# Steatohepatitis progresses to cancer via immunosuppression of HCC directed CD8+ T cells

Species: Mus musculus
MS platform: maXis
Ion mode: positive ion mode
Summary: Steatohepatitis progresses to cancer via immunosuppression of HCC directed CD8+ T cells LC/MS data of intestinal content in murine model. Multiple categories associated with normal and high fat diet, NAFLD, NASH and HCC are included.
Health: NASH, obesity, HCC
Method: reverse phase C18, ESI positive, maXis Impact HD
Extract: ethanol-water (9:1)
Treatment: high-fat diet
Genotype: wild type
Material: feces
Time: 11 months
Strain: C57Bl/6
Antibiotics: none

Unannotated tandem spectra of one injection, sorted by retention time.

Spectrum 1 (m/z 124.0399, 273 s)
124.039 [1000]
114.969 [111]

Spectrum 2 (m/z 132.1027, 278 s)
132.104 [1000]
86.099 [407]
113.949 [64]
117.047 [64]

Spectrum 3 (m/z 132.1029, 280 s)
86.099 [1000]
132.101 [549]
113.964 [211]
120.028 [117]
89.965 [109]
87.090 [98]
86.878 [56]

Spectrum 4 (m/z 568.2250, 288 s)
545.210 [1000]
527.200 [723]
411.220 [397]
429.233 [341]
393.211 [337]
447.244 [193]
546.213 [171]
528.200 [168]
509.190 [147]
412.228 [114]
394.215 [88]
465.251 [79]
547.213 [71]
510.197 [67]
529.205 [60]
448.244 [60]
430.231 [59]
491.179 [44]

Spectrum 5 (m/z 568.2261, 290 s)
545.210 [1000]
527.199 [712]
411.223 [431]
429.230 [313]
393.210 [287]
528.202 [235]
546.211 [169]
447.243 [156]
509.186 [153]
430.236 [109]
529.201 [90]
412.224 [88]
465.254 [67]
394.215 [64]
547.209 [47]
355.261 [46]
491.170 [43]

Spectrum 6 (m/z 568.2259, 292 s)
545.210 [1000]
527.201 [797]
411.222 [679]
429.231 [356]
393.211 [301]
447.242 [261]
546.213 [238]
528.203 [171]
430.238 [115]
394.214 [106]
412.223 [96]
509.195 [89]
465.253 [82]
529.208 [77]
491.179 [65]
547.214 [55]

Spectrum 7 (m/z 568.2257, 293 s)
545.208 [1000]
527.199 [588]
411.221 [346]
429.234 [220]
546.215 [191]
393.212 [179]
447.242 [158]
528.202 [140]
412.223 [94]
509.187 [87]
547.214 [86]
430.236 [58]
465.253 [57]
394.212 [40]

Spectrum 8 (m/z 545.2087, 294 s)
545.211 [1000]
355.263 [577]
411.222 [455]
527.201 [450]
447.238 [326]
373.262 [220]
427.195 [216]
478.718 [192]
429.297 [175]
525.171 [175]
412.220 [171]
429.227 [169]
393.213 [161]
409.180 [159]
478.219 [125]
527.709 [123]
407.156 [112]
487.212 [104]
410.200 [97]
356.268 [91]
241.124 [89]
353.264 [89]
543.172 [89]
445.206 [87]
159.114 [85]
451.493 [85]
528.189 [85]
465.261 [82]

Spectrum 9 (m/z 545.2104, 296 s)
545.206 [1000]
429.300 [891]
355.262 [819]
429.232 [726]
522.258 [699]
527.211 [598]
411.224 [485]
445.202 [455]
487.227 [316]
498.492 [297]
393.214 [282]
447.244 [263]
528.209 [256]
427.202 [248]
430.234 [237]
508.011 [226]
411.288 [184]
509.178 [184]
525.278 [184]
309.130 [180]
379.303 [177]
463.197 [173]
526.158 [173]
543.171 [173]
119.086 [165]
448.260 [165]
542.350 [158]
337.270 [150]

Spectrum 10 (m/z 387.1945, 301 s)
371.257 [1000]
208.167 [586]
387.193 [477]
294.156 [420]
385.240 [300]
266.156 [293]
369.237 [272]
353.244 [254]
245.163 [244]
369.169 [230]
351.233 [226]
355.261 [223]
119.089 [219]
209.168 [194]
151.113 [191]
185.135 [177]
248.161 [166]
367.249 [148]
203.183 [141]
124.080 [138]
239.176 [138]
295.159 [138]
197.131 [131]
237.129 [124]
135.027 [120]
228.153 [120]
334.227 [120]
368.854 [120]

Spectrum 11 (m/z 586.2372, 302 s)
543.170 [1000]
409.188 [948]
462.203 [570]
464.219 [507]
527.196 [481]
545.204 [478]
428.199 [459]
463.210 [382]
546.216 [359]
561.167 [359]
525.197 [337]
411.223 [322]
427.190 [304]
544.173 [292]
429.231 [241]
465.213 [237]
547.215 [230]
344.175 [215]
445.192 [215]
407.165 [207]
385.123 [189]
346.201 [185]
349.221 [182]
275.214 [170]
389.148 [167]
393.148 [167]
583.302 [167]
255.125 [156]

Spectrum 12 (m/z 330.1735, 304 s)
330.171 [1000]
225.131 [650]
209.153 [366]
163.146 [128]
279.231 [124]
141.127 [113]
226.137 [91]
266.154 [90]
312.162 [90]
149.060 [84]
81.071 [72]
210.169 [68]
124.080 [66]
140.030 [63]
227.130 [62]
328.143 [62]
133.100 [59]
208.166 [59]
235.921 [59]
247.047 [54]
268.220 [53]
310.680 [53]
313.153 [50]
315.139 [49]
325.678 [49]
79.055 [47]
134.108 [47]
321.191 [46]

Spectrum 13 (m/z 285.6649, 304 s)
224.126 [1000]
251.139 [678]
215.122 [596]
242.138 [596]
260.146 [511]
254.146 [359]
272.156 [359]
263.150 [333]
233.130 [308]
206.116 [238]
245.140 [224]
216.125 [168]
283.168 [125]
207.124 [103]
95.088 [101]
274.153 [101]
253.824 [92]
242.098 [88]
277.190 [84]
193.996 [82]
271.113 [82]
193.087 [78]
208.109 [72]
215.843 [72]
266.256 [72]
199.100 [70]
213.079 [70]
225.127 [70]

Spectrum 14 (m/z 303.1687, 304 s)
206.117 [1000]
224.126 [913]
215.121 [839]
242.134 [661]
251.142 [527]
303.168 [523]
233.130 [486]
274.156 [449]
113.061 [280]
178.224 [252]
244.163 [239]
243.146 [216]
148.067 [211]
197.124 [202]
176.079 [193]
159.115 [179]
253.789 [165]
164.074 [161]
269.109 [161]
260.142 [151]
137.057 [147]
178.085 [147]
200.079 [147]
267.202 [147]
192.093 [142]
197.101 [142]
242.163 [142]
122.028 [138]

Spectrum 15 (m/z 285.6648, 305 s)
224.125 [1000]
242.136 [726]
233.131 [548]
251.141 [539]
215.122 [451]
272.154 [381]
260.152 [202]
206.116 [172]
263.152 [120]
225.123 [112]
145.103 [108]
197.110 [97]
234.131 [87]
236.136 [87]
135.116 [85]
229.081 [73]
185.129 [71]
176.078 [68]
150.060 [67]
159.113 [62]
274.162 [59]
251.094 [58]
147.116 [56]
149.135 [55]
161.124 [53]
254.149 [53]
183.090 [50]
272.125 [47]

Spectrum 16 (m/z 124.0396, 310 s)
124.041 [1000]
89.829 [50]

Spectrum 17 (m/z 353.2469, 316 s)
353.245 [1000]
335.234 [310]
297.182 [200]
317.227 [158]
171.122 [156]
290.179 [137]
145.100 [127]
199.148 [119]
245.153 [112]
351.216 [112]
128.060 [108]
131.089 [108]
342.140 [104]
285.179 [102]
209.135 [98]
318.243 [98]
336.249 [98]
84.047 [94]
246.169 [87]
337.257 [87]
144.092 [83]
155.087 [83]
235.149 [81]
210.141 [73]
175.114 [71]
185.131 [71]
216.147 [69]
351.143 [69]

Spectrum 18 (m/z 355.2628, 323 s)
355.263 [1000]
213.161 [115]
159.121 [101]
199.151 [99]
353.231 [97]
335.228 [89]
161.131 [83]
95.087 [81]
129.071 [78]
211.150 [77]
337.259 [77]
131.086 [73]
301.216 [73]
171.117 [68]
200.157 [68]
223.149 [66]
195.139 [60]
215.182 [60]
145.106 [55]
222.141 [55]
310.803 [55]
159.072 [52]
338.194 [52]
161.095 [48]
169.090 [47]
295.206 [47]
226.180 [44]
227.183 [44]

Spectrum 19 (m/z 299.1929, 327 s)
299.191 [1000]
110.076 [223]
147.071 [220]
256.115 [162]
284.309 [145]
95.087 [142]
255.105 [125]
113.062 [122]
287.168 [122]
237.097 [112]
234.070 [108]
275.112 [108]
258.171 [105]
281.132 [101]
278.142 [98]
265.163 [95]
124.071 [91]
273.171 [91]
283.181 [91]
133.099 [84]
109.100 [81]
147.047 [81]
261.181 [81]
282.277 [81]
99.047 [78]
188.045 [74]
219.138 [74]
233.223 [74]

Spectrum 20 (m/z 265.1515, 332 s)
233.129 [1000]
224.126 [859]
242.136 [794]
254.144 [492]
241.128 [331]
215.118 [294]
206.116 [288]
223.114 [258]
232.123 [236]
205.108 [220]
225.128 [200]
263.140 [190]
252.186 [165]
196.110 [105]
265.152 [103]
245.139 [101]
232.075 [99]
187.148 [83]
221.080 [79]
219.119 [71]
214.112 [67]
144.064 [65]
189.040 [65]
200.108 [65]
166.076 [62]
123.043 [60]
174.129 [60]
115.861 [58]

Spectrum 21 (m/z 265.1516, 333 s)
242.133 [1000]
224.126 [914]
233.130 [661]
245.142 [644]
254.150 [558]
215.123 [425]
263.149 [408]
214.116 [395]
244.124 [296]
223.112 [258]
191.110 [249]
95.089 [245]
241.130 [240]
243.792 [215]
215.096 [185]
161.074 [180]
196.100 [163]
205.160 [159]
141.996 [150]
180.100 [146]
242.103 [133]
177.077 [129]
237.164 [129]
119.079 [124]
154.086 [124]
187.056 [124]
206.120 [124]
252.143 [124]

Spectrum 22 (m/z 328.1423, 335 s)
328.143 [1000]
238.111 [257]
298.133 [243]
275.132 [162]
268.116 [124]
259.116 [97]
208.096 [95]
229.105 [95]
255.728 [93]
269.127 [88]
156.050 [84]
209.108 [79]
309.180 [74]
97.102 [72]
239.117 [64]
112.085 [57]
201.087 [55]
229.164 [53]
210.089 [52]
246.130 [52]
306.149 [50]
308.673 [47]
309.260 [47]
311.242 [47]
306.673 [45]
307.136 [45]
210.114 [43]
297.126 [43]

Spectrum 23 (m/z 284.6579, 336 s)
241.128 [1000]
223.119 [648]
253.137 [595]
232.122 [548]
214.110 [371]
271.147 [292]
262.147 [187]
250.136 [138]
273.147 [120]
244.133 [95]
259.137 [77]
205.110 [75]
196.097 [66]
261.889 [65]
233.116 [62]
266.104 [57]
188.081 [51]
269.184 [51]
103.083 [50]
213.111 [50]
176.082 [48]
118.094 [47]
200.107 [47]
225.978 [47]
253.271 [46]
107.087 [45]
208.111 [44]
239.098 [42]

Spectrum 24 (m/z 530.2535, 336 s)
530.253 [1000]
463.235 [413]
401.213 [252]
145.060 [232]
411.292 [208]
280.170 [176]
222.187 [170]
445.235 [125]
429.298 [122]
455.221 [114]
383.200 [92]
437.213 [87]
512.242 [87]
393.278 [82]
211.070 [77]
308.164 [77]
409.214 [64]
412.289 [64]
179.048 [59]
227.145 [58]
509.242 [58]
281.156 [57]
465.239 [56]
237.130 [55]
233.063 [54]
427.206 [54]
76.041 [52]
394.289 [52]

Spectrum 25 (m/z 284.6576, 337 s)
241.127 [1000]
232.121 [888]
253.138 [772]
223.118 [677]
214.112 [374]
262.141 [353]
250.133 [272]
271.151 [190]
259.135 [170]
224.116 [117]
219.081 [112]
244.132 [107]
233.132 [88]
239.095 [77]
196.096 [75]
273.155 [70]
254.147 [67]
268.181 [67]
209.114 [65]
205.108 [63]
178.082 [61]
277.107 [61]
95.087 [60]
195.087 [60]
192.097 [57]
187.088 [52]
263.203 [52]
244.729 [51]

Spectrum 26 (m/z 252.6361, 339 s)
224.125 [1000]
242.135 [631]
233.130 [511]
215.117 [468]
190.094 [383]
201.162 [326]
82.891 [312]
139.053 [305]
248.770 [305]
232.133 [298]
182.075 [284]
189.088 [284]
130.096 [277]
206.105 [277]
211.054 [270]
170.076 [241]
245.136 [241]
251.104 [241]
196.116 [234]
177.080 [227]
205.102 [227]
158.110 [206]
167.038 [199]
114.983 [192]
118.992 [192]
159.112 [192]
194.080 [184]
209.092 [177]

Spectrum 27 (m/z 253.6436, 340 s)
224.125 [1000]
242.133 [392]
233.130 [390]
215.117 [279]
197.109 [270]
206.115 [233]
183.084 [221]
189.087 [221]
79.055 [192]
96.916 [172]
135.118 [169]
215.065 [148]
243.118 [131]
207.091 [125]
205.099 [122]
157.078 [119]
241.135 [119]
161.075 [116]
205.140 [110]
206.087 [110]
195.101 [108]
244.806 [105]
137.135 [102]
208.054 [96]
217.076 [96]
159.121 [93]
245.135 [93]
109.100 [90]

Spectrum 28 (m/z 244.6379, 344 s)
233.130 [1000]
242.134 [795]
224.126 [555]
206.116 [161]
170.079 [113]
215.122 [87]
183.084 [76]
145.097 [64]
169.080 [46]
197.106 [46]
232.128 [44]
233.067 [44]
225.128 [42]
171.890 [41]

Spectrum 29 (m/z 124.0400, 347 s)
124.040 [1000]
80.054 [65]
84.962 [49]

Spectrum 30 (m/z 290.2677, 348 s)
290.269 [1000]
242.252 [104]
270.144 [73]
272.256 [55]
166.072 [40]
229.815 [39]
215.082 [36]
115.031 [35]
288.124 [35]
201.125 [33]
288.292 [33]
167.044 [31]
185.159 [30]
248.964 [30]
281.162 [30]
147.112 [29]
201.041 [29]
273.236 [29]
274.135 [29]
288.251 [29]
88.077 [27]
209.117 [27]
254.238 [27]
227.198 [25]
253.217 [25]
265.123 [25]
204.066 [23]
272.961 [23]

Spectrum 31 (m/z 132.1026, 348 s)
86.098 [1000]
132.103 [450]
113.964 [187]

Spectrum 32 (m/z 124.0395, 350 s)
124.040 [1000]
99.949 [73]

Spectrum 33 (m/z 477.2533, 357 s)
449.258 [1000]
413.236 [282]
431.247 [264]
450.264 [255]
477.249 [185]
395.232 [107]
451.264 [99]
353.198 [75]
432.248 [68]
396.230 [57]
428.296 [56]
414.246 [43]
335.205 [41]

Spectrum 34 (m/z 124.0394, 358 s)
124.040 [1000]
80.049 [104]

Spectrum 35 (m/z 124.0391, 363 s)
124.040 [1000]
80.052 [40]

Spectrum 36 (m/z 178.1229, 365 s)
178.122 [1000]
119.051 [211]
147.048 [104]
150.012 [101]
130.966 [92]
97.067 [86]
153.934 [71]
160.081 [42]

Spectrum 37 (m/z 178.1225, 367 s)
178.125 [1000]
119.051 [183]
149.018 [75]
91.057 [72]
133.974 [58]
142.971 [58]

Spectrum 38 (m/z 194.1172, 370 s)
194.116 [1000]
135.046 [187]
109.051 [120]
152.934 [116]
84.084 [108]
86.072 [108]
152.965 [80]
169.961 [48]

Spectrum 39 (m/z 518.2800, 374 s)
495.263 [1000]
449.256 [580]
413.238 [570]
431.246 [541]
467.272 [357]
496.271 [260]
395.227 [237]
450.264 [184]
432.251 [163]
468.285 [123]
516.298 [118]
414.238 [105]
477.250 [92]
513.265 [89]
133.107 [84]
213.107 [82]
343.228 [82]
356.271 [82]
465.260 [81]
447.246 [79]
485.289 [76]
515.361 [76]
515.319 [74]
310.242 [71]
449.192 [71]
355.273 [68]
235.116 [66]
326.199 [61]

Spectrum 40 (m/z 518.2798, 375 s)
495.260 [1000]
449.260 [633]
413.239 [584]
431.245 [578]
467.268 [542]
496.268 [277]
395.226 [235]
450.261 [200]
468.268 [191]
414.241 [184]
477.252 [146]
432.254 [125]
469.274 [122]
513.263 [111]
497.278 [88]
515.299 [83]
516.369 [72]
396.232 [65]
299.185 [59]
451.278 [57]
415.275 [54]
485.270 [53]
233.839 [50]
253.107 [50]
367.297 [50]
362.228 [49]
265.202 [48]
253.058 [47]

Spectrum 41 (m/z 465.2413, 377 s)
465.248 [1000]
372.200 [710]
447.232 [396]
463.270 [396]
184.086 [295]
271.146 [290]
286.215 [290]
449.225 [232]
385.977 [222]
160.079 [217]
227.145 [208]
177.937 [203]
217.108 [193]
292.185 [193]
303.180 [188]
146.065 [179]
134.058 [174]
149.095 [174]
432.321 [169]
288.227 [164]
371.260 [164]
427.239 [159]
223.046 [155]
342.153 [155]
249.185 [150]
381.197 [150]
454.766 [150]
231.842 [145]

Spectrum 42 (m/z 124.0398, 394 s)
124.038 [1000]
80.044 [82]
114.970 [60]

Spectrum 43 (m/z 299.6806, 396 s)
256.153 [1000]
265.155 [561]
238.140 [373]
247.143 [321]
268.156 [166]
277.172 [166]
229.138 [164]
215.119 [118]
259.157 [118]
282.279 [101]
220.124 [96]
224.121 [96]
286.176 [81]
207.121 [68]
105.071 [66]
169.094 [66]
239.144 [66]
177.127 [63]
196.117 [63]
149.096 [62]
210.126 [59]
284.245 [59]
262.223 [58]
212.806 [56]
267.247 [56]
201.048 [55]
240.141 [55]
135.117 [53]

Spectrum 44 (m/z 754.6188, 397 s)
318.301 [1000]
437.198 [212]
319.302 [190]
300.291 [62]
438.194 [53]
282.276 [41]

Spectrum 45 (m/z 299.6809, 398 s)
256.152 [1000]
247.142 [929]
265.158 [858]
282.278 [475]
159.116 [434]
214.935 [354]
259.161 [354]
219.081 [323]
161.059 [313]
224.132 [313]
268.093 [313]
110.072 [283]
199.148 [283]
255.217 [273]
157.071 [263]
255.961 [263]
277.163 [263]
109.104 [252]
253.145 [252]
285.218 [252]
226.171 [242]
284.291 [242]
257.147 [232]
196.115 [222]
220.123 [222]
248.239 [222]
88.990 [212]
224.166 [212]

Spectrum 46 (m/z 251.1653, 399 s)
251.167 [1000]
191.106 [345]
178.103 [177]
193.205 [177]
173.089 [159]
206.165 [150]
177.092 [142]
141.095 [124]
177.168 [115]
194.057 [115]
168.057 [106]
186.022 [106]
233.149 [106]
199.042 [102]
219.110 [102]
167.000 [93]
154.945 [89]
193.110 [62]

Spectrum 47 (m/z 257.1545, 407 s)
225.134 [1000]
234.139 [702]
246.149 [639]
216.131 [278]
170.080 [169]
178.093 [140]
93.071 [129]
207.121 [129]
237.142 [121]
197.101 [114]
255.150 [98]
95.088 [90]
81.070 [86]
109.104 [83]
147.116 [75]
149.131 [72]
253.110 [72]
243.141 [71]
204.112 [67]
228.138 [65]
248.145 [64]
107.088 [63]
131.087 [62]
198.122 [61]
137.058 [58]
144.069 [56]
227.138 [56]
169.074 [54]

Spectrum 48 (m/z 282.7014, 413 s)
252.129 [1000]
95.087 [851]
149.014 [851]
261.135 [716]
249.123 [657]
209.100 [582]
113.139 [537]
272.154 [537]
136.938 [522]
281.140 [493]
135.079 [478]
255.168 [478]
214.081 [463]
162.135 [433]
156.941 [418]
191.036 [418]
220.938 [418]
151.146 [403]
154.941 [403]
213.126 [403]
215.973 [403]
270.143 [403]
214.980 [388]
280.837 [388]
143.999 [373]
184.091 [358]
207.025 [358]
227.139 [358]

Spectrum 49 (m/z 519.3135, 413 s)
501.301 [1000]
264.266 [532]
184.072 [351]
517.351 [286]
252.267 [277]
517.316 [201]
502.297 [188]
265.278 [154]
202.016 [136]
483.288 [120]
335.258 [116]
471.282 [110]
104.104 [108]
282.278 [102]
449.259 [97]
253.272 [95]
81.074 [82]
516.328 [80]
457.237 [78]
477.253 [77]
267.209 [72]
472.278 [69]
517.258 [69]
500.320 [61]
82.064 [55]
174.027 [54]
309.962 [49]
395.225 [49]

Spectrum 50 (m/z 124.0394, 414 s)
124.038 [1000]
81.053 [81]
115.967 [70]
80.052 [56]
95.955 [46]

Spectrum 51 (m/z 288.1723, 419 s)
286.275 [1000]
276.147 [790]
184.075 [515]
267.150 [478]
237.103 [442]
268.151 [377]
107.083 [341]
154.945 [319]
165.011 [304]
286.166 [297]
266.739 [275]
263.170 [261]
166.103 [254]
223.094 [254]
225.009 [254]
267.870 [254]
271.247 [246]
259.145 [232]
266.964 [232]
223.123 [225]
225.228 [225]
79.044 [210]
181.033 [210]
224.125 [210]
227.085 [210]
254.149 [210]
113.060 [203]
266.812 [203]
